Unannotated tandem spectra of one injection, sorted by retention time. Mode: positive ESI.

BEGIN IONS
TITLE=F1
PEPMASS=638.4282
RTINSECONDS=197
59.063 17
297.130 1
353.185 1
354.190 1
526.201 1
578.198 1
582.272 5
621.315 2
638.428 100
END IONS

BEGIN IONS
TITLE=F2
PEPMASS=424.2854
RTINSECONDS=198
89.059 10
96.992 7
133.086 16
174.146 4
177.118 5
222.126 5
237.148 69
239.148 71
252.137 4
258.039 2
265.150 8
266.138 3
266.152 14
282.143 8
323.220 5
325.285 7
364.218 21
389.267 5
407.337 50
424.282 100
END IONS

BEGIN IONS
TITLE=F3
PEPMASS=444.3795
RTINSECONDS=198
59.063 43
88.111 2
100.114 1
102.126 2
217.961 1
310.211 4
315.186 2
323.222 5
324.217 2
324.235 7
340.006 1
399.243 3
427.303 3
444.379 100
END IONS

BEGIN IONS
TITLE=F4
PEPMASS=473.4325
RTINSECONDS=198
59.064 8
88.078 4
88.113 97
301.139 4
353.234 3
390.222 2
413.224 3
413.265 65
473.431 100
END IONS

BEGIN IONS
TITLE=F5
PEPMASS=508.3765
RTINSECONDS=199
86.097 3
88.113 65
88.122 9
118.120 14
191.108 11
508.379 100
END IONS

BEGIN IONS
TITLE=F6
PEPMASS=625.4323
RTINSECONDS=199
221.080 1
335.187 3
413.256 1
505.202 2
507.249 2
509.183 5
521.219 7
565.176 1
565.197 3
565.243 17
565.272 7
565.347 1
608.466 1
625.439 100
END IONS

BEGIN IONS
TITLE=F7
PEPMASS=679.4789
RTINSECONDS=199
83.088 1
100.112 7
184.073 11
185.072 1
578.418 2
662.439 2
679.475 100
END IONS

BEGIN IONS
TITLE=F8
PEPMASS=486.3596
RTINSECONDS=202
88.114 30
100.112 3
102.128 1
322.241 5
331.173 1
355.255 1
366.201 3
366.287 6
399.253 5
399.275 1
426.043 5
426.182 2
427.191 2
428.317 2
441.287 2
468.347 1
468.404 1
469.327 3
486.353 100
END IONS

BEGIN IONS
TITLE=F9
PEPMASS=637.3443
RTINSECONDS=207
89.061 15
133.084 6
247.009 5
353.199 9
393.083 10
525.157 7
525.180 15
525.206 7
525.225 7
577.091 8
577.179 16
577.222 18
577.233 8
581.234 33
581.274 100
583.151 12
628.936 20
END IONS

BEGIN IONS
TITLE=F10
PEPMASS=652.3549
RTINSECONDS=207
88.114 18
177.105 1
368.287 2
426.249 1
635.352 1
652.350 100
END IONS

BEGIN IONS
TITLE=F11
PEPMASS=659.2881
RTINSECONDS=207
269.197 2
413.261 3
615.199 1
659.293 100
END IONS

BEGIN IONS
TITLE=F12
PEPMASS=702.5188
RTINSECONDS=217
133.065 1
133.081 1
177.090 19
184.070 1
312.317 1
312.360 4
391.290 1
503.279 3
582.262 1
586.351 1
642.207 1
642.234 1
642.372 2
667.469 1
702.515 100
END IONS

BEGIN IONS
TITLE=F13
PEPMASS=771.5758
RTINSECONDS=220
381.298 3
413.267 100
771.577 23
END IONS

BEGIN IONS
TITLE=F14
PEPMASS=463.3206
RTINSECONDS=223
59.066 3
88.112 7
113.000 10
169.026 46
343.005 14
403.351 39
421.268 27
421.283 27
445.355 8
446.131 4
446.360 12
463.315 100
END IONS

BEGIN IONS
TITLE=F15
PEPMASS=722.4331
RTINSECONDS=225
88.078 1
88.113 12
177.112 1
184.077 1
307.261 1
309.267 1
309.279 3
413.269 11
413.293 1
569.340 1
627.292 1
705.222 2
705.234 4
705.370 2
722.430 100
END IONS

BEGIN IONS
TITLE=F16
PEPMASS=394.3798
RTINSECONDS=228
59.063 100
88.113 4
100.116 2
113.132 4
114.137 2
133.089 2
149.024 26
150.026 37
151.028 41
152.029 10
167.034 2
168.040 4
169.038 6
170.040 2
195.124 10
281.159 4
282.171 5
311.120 3
334.129 3
359.289 2
377.325 9
394.378 87
END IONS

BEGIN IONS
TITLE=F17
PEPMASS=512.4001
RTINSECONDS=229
89.061 9
113.062 5
117.055 4
125.060 6
133.067 4
133.086 19
155.068 9
161.134 4
177.092 32
177.112 10
317.319 6
323.333 7
327.201 100
333.315 12
335.327 11
361.313 10
363.332 11
371.327 9
379.358 49
381.338 6
383.247 4
389.312 6
389.339 8
403.356 8
407.358 13
417.333 4
421.367 90
430.240 7
431.354 8
433.359 5
435.344 4
449.363 44
459.347 4
467.372 55
477.357 47
495.369 72
END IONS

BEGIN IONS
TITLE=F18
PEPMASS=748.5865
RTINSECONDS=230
184.070 2
301.141 2
309.281 2
358.308 13
413.265 100
END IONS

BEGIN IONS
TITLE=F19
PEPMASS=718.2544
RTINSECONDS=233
89.063 5
133.087 9
184.072 34
287.161 3
308.266 7
309.269 13
309.285 80
310.281 7
377.027 15
433.102 20
457.022 8
606.316 23
645.143 24
645.165 81
658.360 32
701.197 20
701.226 100
701.248 17
701.485 25
711.630 10
714.650 45
714.849 40
714.896 5
715.060 20
718.245 59
END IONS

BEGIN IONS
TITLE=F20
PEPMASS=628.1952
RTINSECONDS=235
73.049 3
207.031 7
223.063 23
241.075 4
267.000 19
281.051 19
297.083 8
341.019 17
355.071 90
371.101 100
429.091 14
445.120 27
593.157 7
611.164 5
628.194 71
END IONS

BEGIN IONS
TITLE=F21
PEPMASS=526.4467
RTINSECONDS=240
88.113 63
136.047 2
184.071 3
327.200 4
341.188 2
413.269 1
466.223 2
509.397 3
526.446 100
END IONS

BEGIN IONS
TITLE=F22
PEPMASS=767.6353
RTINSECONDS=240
117.091 5
175.133 7
233.175 6
291.217 5
483.353 100
750.610 33
767.637 62
END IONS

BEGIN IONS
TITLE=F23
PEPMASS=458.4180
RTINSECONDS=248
88.113 100
132.138 3
155.030 4
173.043 6
174.046 4
285.168 5
286.167 9
315.179 3
323.224 2
351.260 2
397.026 2
397.294 10
398.296 66
399.239 3
423.377 5
441.310 5
441.369 3
441.389 3
458.419 81
END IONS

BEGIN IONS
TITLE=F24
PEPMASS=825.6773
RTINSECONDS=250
117.092 4
175.133 8
233.175 6
291.217 5
349.260 3
541.395 100
808.652 38
825.680 75
END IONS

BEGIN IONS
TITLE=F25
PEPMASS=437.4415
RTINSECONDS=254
71.088 4
88.114 30
113.132 4
149.024 64
150.026 29
167.033 13
168.036 6
256.965 6
256.977 2
262.151 6
279.164 7
280.163 11
350.343 8
377.278 8
391.289 12
392.289 100
420.322 5
437.448 23
END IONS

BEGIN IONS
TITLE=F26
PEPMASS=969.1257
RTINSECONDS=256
89.062 2
133.085 7
175.100 2
177.111 7
221.140 2
265.166 4
283.183 2
307.264 3
309.280 40
310.283 9
344.228 2
371.231 4
388.255 2
432.280 4
459.277 3
520.324 2
520.347 4
564.356 6
565.360 2
696.528 2
698.533 2
784.576 2
872.643 2
873.221 4
954.839 2
956.109 2
960.364 2
960.614 3
960.873 2
964.622 12
964.865 22
965.118 13
965.168 2
966.030 4
967.178 2
969.122 100
END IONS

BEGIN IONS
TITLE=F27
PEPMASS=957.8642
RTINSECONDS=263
89.060 3
133.087 8
177.111 9
239.156 4
283.177 3
287.151 3
307.262 8
309.281 71
310.285 8
311.290 4
327.203 4
331.178 3
371.238 3
375.200 3
415.254 4
419.231 4
441.360 3
459.283 2
463.258 3
476.308 3
507.281 4
547.344 2
896.181 2
946.271 3
946.600 3
949.097 5
949.325 3
949.357 7
949.610 7
951.959 15
952.259 6
952.291 10
953.361 15
953.608 18
953.862 21
957.871 100
END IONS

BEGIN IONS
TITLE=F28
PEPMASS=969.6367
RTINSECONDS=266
133.085 8
177.113 7
221.140 3
239.148 3
283.174 4
309.189 4
309.279 50
310.280 9
327.206 4
371.229 7
388.253 3
415.249 4
415.268 3
432.280 6
441.356 3
459.274 4
476.304 7
477.305 3
503.313 3
520.339 5
547.329 3
564.362 5
608.477 3
639.361 3
652.409 4
652.508 6
679.512 3
696.523 5
723.517 3
740.546 3
784.563 3
961.108 5
965.126 3
965.364 10
965.624 24
969.625 100
END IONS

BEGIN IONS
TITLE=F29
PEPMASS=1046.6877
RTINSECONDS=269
89.064 1
133.086 5
307.270 3
309.193 1
309.279 14
310.285 5
311.291 2
327.197 3
360.328 2
371.235 4
388.248 1
415.248 2
459.284 2
463.260 1
476.302 1
520.330 3
564.360 1
591.352 1
608.460 1
647.257 1
648.231 1
649.230 1
652.417 1
708.383 2
709.165 1
709.400 5
709.435 2
872.610 2
984.570 2
1041.014 8
1041.318 1
1041.362 1
1042.694 2
1043.303 2
1043.339 1
1046.682 100
END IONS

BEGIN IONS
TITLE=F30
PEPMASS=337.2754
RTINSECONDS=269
59.062 31
84.084 11
153.070 23
216.956 100
236.141 62
254.143 20
254.159 20
279.085 31
320.302 11
321.321 34
337.280 46
END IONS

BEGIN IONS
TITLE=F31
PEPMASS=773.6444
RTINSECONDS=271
184.072 2
376.288 12
435.405 5
436.309 100
436.408 8
773.639 61
END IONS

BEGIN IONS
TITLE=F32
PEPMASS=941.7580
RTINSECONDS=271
117.091 3
175.132 6
233.174 6
291.216 4
349.255 2
407.299 4
657.475 93
924.736 28
941.758 100
END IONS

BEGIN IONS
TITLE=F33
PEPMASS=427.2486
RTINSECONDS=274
88.112 2
162.973 1
164.985 12
178.963 1
179.001 19
194.995 1
247.064 11
261.076 3
261.092 1
263.056 1
329.144 4
344.985 1
410.414 2
427.253 100
END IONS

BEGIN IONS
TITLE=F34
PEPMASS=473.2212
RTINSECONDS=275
117.011 2
147.021 15
147.117 4
165.031 6
210.993 4
229.003 6
305.035 7
361.097 15
417.160 100
473.223 44
END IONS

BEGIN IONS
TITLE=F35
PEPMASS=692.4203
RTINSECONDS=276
88.112 10
309.209 1
310.286 1
605.312 17
674.511 2
692.423 100
END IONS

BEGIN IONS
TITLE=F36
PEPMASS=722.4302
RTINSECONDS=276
60.083 1
100.113 1
101.109 1
102.128 30
509.194 1
565.246 1
621.310 13
720.128 1
722.429 100
END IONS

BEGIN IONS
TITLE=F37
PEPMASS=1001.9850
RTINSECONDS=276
117.093 2
133.084 2
177.110 2
245.218 2
283.173 1
307.263 9
309.183 1
309.280 16
310.278 2
311.295 2
314.159 2
327.195 2
344.223 1
371.220 2
415.257 4
503.322 1
643.309 14
715.527 4
716.508 15
716.543 6
717.529 16
717.553 1
717.582 2
912.537 4
984.773 13
996.001 3
996.308 17
996.358 1
996.658 7
997.621 4
1001.992 100
END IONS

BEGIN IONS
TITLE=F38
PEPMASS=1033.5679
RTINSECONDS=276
413.266 43
643.293 79
1033.572 100
END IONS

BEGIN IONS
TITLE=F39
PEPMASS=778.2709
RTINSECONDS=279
133.086 9
157.085 5
157.133 6
158.097 3
158.117 3
158.157 3
177.113 5
184.073 6
307.265 4
309.281 59
310.281 9
371.231 3
415.260 3
459.284 4
476.304 3
593.513 7
595.326 3
621.309 6
633.438 3
643.296 9
644.293 36
662.116 3
718.300 2
718.368 3
719.281 100
720.281 20
723.268 3
737.247 3
769.504 4
769.764 5
773.761 15
774.010 8
774.257 10
774.279 3
775.791 2
778.262 91
END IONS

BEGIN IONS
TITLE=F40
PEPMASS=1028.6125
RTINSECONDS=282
391.284 3
509.185 4
565.248 7
621.311 100
638.338 42
1028.616 17
END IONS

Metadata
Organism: Rattus norvegicus
Material: plasma
Time: 4 week of age
Sex: Male
Strain: low capacity runner (LCR)
Method: RP LC-QTOF
Treatment: untrained control
Study: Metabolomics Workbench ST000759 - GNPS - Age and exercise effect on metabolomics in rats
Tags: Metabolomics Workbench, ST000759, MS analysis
